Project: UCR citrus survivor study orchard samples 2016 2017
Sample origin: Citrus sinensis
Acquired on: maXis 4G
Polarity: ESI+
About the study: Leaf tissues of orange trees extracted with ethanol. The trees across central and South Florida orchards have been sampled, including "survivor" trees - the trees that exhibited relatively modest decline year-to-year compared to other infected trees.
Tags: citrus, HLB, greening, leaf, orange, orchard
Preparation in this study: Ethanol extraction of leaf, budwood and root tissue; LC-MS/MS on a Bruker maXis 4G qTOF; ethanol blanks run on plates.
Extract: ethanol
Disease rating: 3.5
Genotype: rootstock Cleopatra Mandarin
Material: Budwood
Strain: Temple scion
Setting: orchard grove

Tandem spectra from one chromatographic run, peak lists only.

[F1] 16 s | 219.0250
peak_mz,I
219.025,999
104.104,117
144.003,107
160.091,103
84.959,87
191.057,69
208.009,63
156.021,61
197.002,55
209.049,47
180.959,44
174.987,36
195.918,36
205.996,26

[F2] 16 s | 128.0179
peak_mz,I
128.017,999
110.008,396
105.001,106
109.871,59
111.007,44
84.956,40
118.036,25

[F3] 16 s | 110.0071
peak_mz,I
110.007,999
82.012,924
100.024,806
86.990,333
83.013,215
105.003,215
86.977,161

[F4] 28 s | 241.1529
peak_mz,I
241.153,999
196.094,66
152.067,35
131.055,20
195.059,13
150.053,12
124.098,12
179.092,11
116.995,11
226.082,11
206.046,10
116.066,10
172.025,10
194.034,10
205.051,9
105.002,8
166.044,8
97.964,8
153.080,8
189.017,8
189.078,8
200.104,8
115.046,8
138.026,8
211.941,8
123.066,7
161.096,7
182.080,7
189.054,7
194.077,7
202.054,6
195.906,6
224.193,6
162.031,5
221.247,5
156.011,5

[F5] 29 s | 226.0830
peak_mz,I
167.069,999
149.058,392
209.082,261
142.087,223
177.050,204
184.967,184
168.073,173
181.081,158
121.065,138
209.232,131
207.941,127
152.017,123
185.056,111
216.074,111
123.051,108
107.044,104
150.063,104
186.000,104
93.071,96
122.059,96
141.068,96
163.930,96
207.961,96
115.053,85
168.008,85
175.038,85
121.042,81
168.053,81
130.015,77
187.036,77
167.036,69
193.002,69
171.088,65
207.025,65
179.987,61
209.922,58

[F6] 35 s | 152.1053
peak_mz,I
121.063,999
152.104,773
133.075,117
135.028,93
122.066,84
109.075,62
109.052,57
128.044,52
127.011,46
110.035,43
79.054,41
119.063,40
106.063,38
136.022,38
106.997,36
95.049,34
103.054,34
123.042,34
100.018,33
127.037,33
110.009,29
123.010,29
130.008,29
111.024,28
121.152,26

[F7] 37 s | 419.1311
peak_mz,I
286.084,999
409.105,477
323.062,367
417.190,293
234.058,289
263.040,266
255.080,211
127.046,202
85.029,188
281.052,183
151.088,174
221.030,174
179.025,160
268.994,142
208.106,137
399.181,137
212.091,133
303.128,133
155.002,128
178.055,128
201.788,128
222.033,128
239.002,128
287.084,128
303.015,128
97.024,124
115.036,124
263.128,119
320.057,119
146.045,115
212.954,115
185.019,110
262.949,110
334.984,110
174.966,105
239.077,105

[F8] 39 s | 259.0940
peak_mz,I
259.096,999
229.050,260
217.049,107
121.027,79
244.071,77
205.044,76
155.063,68
145.050,57
189.049,54
216.036,51
227.063,51
252.963,49
230.048,40
199.074,39
85.031,38
129.075,38
144.101,34
213.055,33
225.093,33
229.025,32
151.041,30
179.073,30
223.069,30
243.046,30
141.066,29
145.080,27
201.056,27
236.946,27
161.057,26
213.969,26
216.948,26
242.136,26
173.071,24
205.089,24
228.068,24
200.987,23

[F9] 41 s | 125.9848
peak_mz,I
84.958,999
102.968,376
105.032,137
125.984,58

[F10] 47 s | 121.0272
peak_mz,I
121.026,999
96.995,308
118.069,71

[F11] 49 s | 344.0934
peak_mz,I
344.093,999
138.051,584
182.039,282
152.044,64
121.026,58
86.983,55
205.048,54
191.113,49
263.036,49
297.955,44
138.102,42
181.080,42
115.042,39
307.003,39
251.894,37
164.098,35
253.031,35
333.015,35
228.002,34
286.032,34
298.065,33
199.111,32
306.866,32
342.050,32
185.044,30
160.029,29
244.102,29
141.001,28
244.971,28
129.085,26
229.044,26
244.129,26
263.091,26
222.947,25
299.043,25
309.058,25

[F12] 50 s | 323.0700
peak_mz,I
160.060,999
130.048,717
116.070,614
158.059,560
323.073,439
114.057,380
305.076,336
281.082,297
146.060,239
266.993,234
287.037,224
156.040,190
173.073,180
259.064,171
216.987,166
244.033,166
239.061,161
175.223,156
260.914,156
209.982,151
211.074,151
202.013,141
142.046,136
186.057,136
104.993,132
84.042,127
85.029,127
145.060,122
162.022,122
211.008,122
122.030,117
317.052,117
177.069,112
204.101,112
269.101,112
243.045,107

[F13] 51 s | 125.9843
peak_mz,I
84.959,999
102.968,205
98.995,76
125.985,72
90.035,52

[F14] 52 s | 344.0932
peak_mz,I
344.092,999
182.042,487
138.051,331
121.029,141
301.079,98
170.034,93
324.050,90
342.146,90
269.060,85
202.084,75
282.031,75
247.149,73
334.046,73
241.056,70
283.070,70
298.949,70
185.035,68
180.065,63
238.884,63
306.063,60
116.077,58
256.051,58
185.053,55
242.065,55
278.904,55
303.067,55
163.044,53
197.985,53
280.926,53
283.266,53
185.987,50
300.042,50
237.966,48
152.035,45
327.033,45
230.091,43

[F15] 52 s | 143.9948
peak_mz,I
143.995,999
133.980,671
113.027,368
84.958,329
84.084,302
97.063,250
102.971,237
136.072,197
131.075,184

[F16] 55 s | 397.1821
peak_mz,I
397.182,999
395.213,169
339.010,46
87.034,40
262.036,40
183.051,38
348.918,38
264.977,37
299.030,37
147.031,36
160.118,36
215.005,35
216.035,35
272.948,35
216.973,34
232.030,34
292.081,34
166.087,32
256.997,32
160.079,31
259.065,31
97.027,30
260.007,29
348.986,29
198.167,28
230.044,28
358.911,26
159.120,25
276.068,25
338.374,25
343.140,25
85.027,24
225.163,24
248.061,24
249.049,24
305.061,24

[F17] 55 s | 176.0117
peak_mz,I
159.115,999
99.077,722
156.962,722
176.009,685
149.134,555
140.950,463
157.962,463
158.003,463
131.085,444
135.118,426
150.136,426
171.845,426
157.015,352
160.118,315
117.068,204

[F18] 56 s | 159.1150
peak_mz,I
159.115,999
124.999,341
113.962,193
106.989,155
129.067,110
112.071,72
80.000,64
115.956,59
144.091,55
145.077,55
141.934,49
114.969,47
131.081,47
141.955,47
114.064,38
119.084,38
97.967,36
152.953,34

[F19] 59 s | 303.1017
peak_mz,I
303.105,999
259.092,363
259.119,138
263.898,97
229.053,87
246.944,82
261.036,79
132.054,77
212.067,77
159.118,72
221.083,72
190.062,69
223.981,66
245.117,64
218.047,56
207.067,54
240.030,51
288.091,49
151.077,46
276.930,46
291.200,43
121.989,41
243.108,38
301.125,38
141.048,36
198.016,36
119.079,33
197.069,33

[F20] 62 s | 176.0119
peak_mz,I
157.999,999
125.004,697
145.101,545
144.037,500
130.007,484
152.021,469
159.069,469
129.061,439
156.957,424
130.964,409
106.990,379
140.954,379
165.998,379
98.999,318
138.945,303
150.011,303
88.951,273

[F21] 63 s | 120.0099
peak_mz,I
120.009,999
96.994,154
78.982,85
115.005,75
91.054,51
118.087,51

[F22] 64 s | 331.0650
peak_mz,I
121.027,999
120.043,246
149.056,105
139.035,81
122.033,66
95.047,47
329.094,46
313.053,43
155.034,38
242.014,32
308.980,31
296.106,27
137.027,27
303.080,26
287.111,25
213.031,24
301.990,23
312.077,23
120.939,22
228.071,22
85.026,21
119.987,21

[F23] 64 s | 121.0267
peak_mz,I
121.028,999
96.992,120
97.991,91
115.009,74

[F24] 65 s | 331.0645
peak_mz,I
121.027,999
149.057,155
122.030,109
155.034,107
120.043,74
139.039,71
294.079,32
313.056,26
171.021,24
295.087,23
309.043,22
151.036,21

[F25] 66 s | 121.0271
peak_mz,I
121.027,999
105.067,135
102.090,71
96.996,60
78.980,58
98.975,54
117.008,52

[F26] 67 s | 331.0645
peak_mz,I
121.027,999
155.034,259
122.029,208
329.080,84
268.050,66
85.062,49
120.041,46
165.020,43
219.100,43
152.102,40
149.044,38
150.088,38
85.027,37
312.214,37
143.070,34
314.024,34
328.856,34
246.934,32
265.899,32
216.973,31
265.087,31
116.056,29
117.067,28
179.932,28
197.053,28
225.127,28
232.106,28
281.271,28
83.048,26
173.090,26
185.082,25
190.019,25
225.995,25
235.066,25
329.210,25
291.036,23

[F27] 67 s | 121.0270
peak_mz,I
121.027,999
105.069,495
78.984,428
84.963,90
96.995,70

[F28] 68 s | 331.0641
peak_mz,I
121.027,999
155.040,260
149.059,175
122.031,108
304.040,105
253.019,93
309.024,91
248.013,88
120.046,82
149.031,82
269.039,82
286.892,79
127.032,76
329.103,76
85.027,73
204.902,73
95.087,67
219.965,67
249.040,67
119.083,64
171.057,64
175.970,61
179.079,61
191.066,58
261.064,58
276.902,58
299.968,58
301.918,58
222.130,55
111.041,53
189.053,53
248.904,53
130.060,50
227.952,50
161.055,47
283.096,47

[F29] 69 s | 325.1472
peak_mz,I
145.085,999
163.096,952
101.056,391
169.000,189
177.003,179
164.101,170
282.066,165
146.091,151
223.061,137
227.091,137
271.097,137
241.011,132
249.048,132
127.074,127
83.048,122
86.023,122
229.002,122
291.140,122
297.110,118
189.125,113
113.085,108
152.013,108
217.126,108
257.129,108
270.926,108
183.053,104
241.128,104
256.069,104
323.103,99
85.060,94
255.062,90
270.870,90
306.112,90
277.980,85
288.115,85
253.083,80

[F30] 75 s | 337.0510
peak_mz,I
337.050,999
176.070,150
205.042,78
255.040,78
230.053,76
125.026,74
172.037,74
261.026,67
307.056,67
297.945,64
177.071,62
289.929,62
257.030,60
211.112,58
216.929,58
319.125,58
147.031,55
165.064,55
299.073,55
303.049,55
335.064,55
294.051,53
298.024,53
121.064,51
195.074,51
259.104,51
335.129,51
225.087,48
235.117,48
246.057,48
335.029,48
159.109,46
241.056,46
250.122,46
314.924,46
113.019,44

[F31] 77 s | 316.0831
peak_mz,I
195.064,999
149.056,596
153.052,362
166.009,189
186.091,173
270.091,166
303.053,158
153.031,136
105.003,132
122.018,124
135.067,124
253.042,124
121.027,121
169.068,121
260.049,121
260.983,121
259.060,117
129.018,113
227.095,109
243.066,109
298.916,109
201.124,106
229.880,102
263.024,102
147.023,98
185.055,98
254.007,98
301.105,98
105.029,94
105.948,94
208.046,94
268.901,94
314.099,94
155.037,90
171.054,90
227.073,90

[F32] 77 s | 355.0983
peak_mz,I
355.098,999
192.037,240
147.043,180
189.093,100
308.912,76
147.088,60
265.020,60
185.042,57
173.066,53
231.043,53
185.965,52
313.071,52
261.069,50
309.213,50
119.049,49
122.028,49
235.040,49
161.041,47
163.033,47
283.052,47
153.945,45
189.055,45
233.026,45
201.050,44
273.034,44
231.099,42
246.076,42
276.934,42
324.038,42
113.059,40
121.063,40
290.088,40
133.064,37
237.036,37
249.082,37
268.043,37

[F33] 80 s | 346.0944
peak_mz,I
225.072,999
147.046,179
226.079,177
183.067,159
155.067,136
123.045,116
209.114,86
220.960,84
131.082,79
207.067,77
339.983,77
285.138,75
103.053,73
192.076,73
248.026,73
284.105,73
213.056,68
133.986,66
102.047,64
187.105,64
305.974,64
344.119,64
284.038,61
116.980,59
137.087,59
183.028,59
98.977,57
140.044,57
150.990,57
330.983,57
167.079,54
254.113,54
296.062,54
344.094,54
146.026,52
175.036,52

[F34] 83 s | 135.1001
peak_mz,I
135.101,999
89.059,596
117.092,180
78.996,64
118.088,38
114.086,34
107.072,26
106.988,25

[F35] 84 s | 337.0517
peak_mz,I
337.053,999
147.042,817
176.066,628
119.050,209
85.029,196
210.007,185
216.051,182
294.913,179
218.992,137
145.059,134
173.092,130
106.983,124
177.130,117
181.053,113
281.127,113
148.048,110
188.071,103
294.084,103
245.028,96
258.152,96
85.047,93
141.050,89
189.071,89
335.247,89
115.999,86
159.021,86
177.030,86
177.074,86
185.090,86
319.113,86
86.989,82
147.008,82
157.061,82
170.047,82
243.051,82
123.029,79

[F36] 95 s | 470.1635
peak_mz,I
467.187,999
162.055,687
468.191,403
324.107,305
470.160,235
468.136,169
220.097,103
177.054,100
216.064,96
159.078,58
243.096,56
263.092,56
381.145,54
218.114,52
147.910,50
419.114,50
379.082,49
147.049,48
321.059,46
339.069,46
156.008,45
86.033,44
147.082,42
151.835,42
173.097,42
449.181,42
306.132,41
148.051,40
289.063,40
348.006,40
383.134,40
447.100,40
275.116,38
428.045,38
467.073,38
227.120,37

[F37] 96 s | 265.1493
peak_mz,I
177.053,999
145.027,280
178.057,83
248.130,35
117.032,34
115.086,33
149.058,31
146.033,29
89.106,21

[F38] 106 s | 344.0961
peak_mz,I
134.060,999
344.096,493
294.066,389
326.085,264
105.032,245
163.076,199
152.067,144
181.046,144
223.057,138
161.128,132
135.060,126
187.102,126
336.087,123
243.148,107
116.046,101
298.061,101
121.064,98
147.037,98
329.020,98
271.076,95
285.114,95
325.106,95
321.070,92
200.073,89
252.063,89
235.094,86
311.102,86
166.055,83
169.105,83
250.018,83
260.073,83
261.092,83
294.022,83
236.040,80
127.037,77
136.088,77

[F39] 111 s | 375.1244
peak_mz,I
375.124,999
230.118,370
202.085,209
172.073,123
243.087,102
200.072,93
254.114,87
125.057,73
231.120,67
272.131,60
203.090,59
332.146,58
357.113,53
257.067,50
355.157,49
193.088,48
271.060,47
226.082,46
222.108,44
333.156,44
337.693,44
244.130,43
172.055,41
150.067,40
170.066,39
294.155,39
357.090,39
181.130,35
328.081,35
195.135,34
337.119,34
129.072,33
250.980,33
117.048,32
163.033,32
357.159,32

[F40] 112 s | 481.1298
peak_mz,I
481.130,999
437.138,164
232.071,157
478.202,63
160.078,62
233.075,59
177.054,51
121.064,48
395.138,47
177.007,44
391.098,40
161.130,37
162.060,35
215.067,34
458.132,32
479.223,32
129.067,31
436.158,30
435.043,29
458.859,29
155.114,28
295.113,28
303.089,28
147.080,27
134.991,26
416.091,26
444.188,26
265.966,25
271.040,25
151.054,24
479.099,24
207.133,23
343.184,23
296.034,23
316.153,23
403.151,23
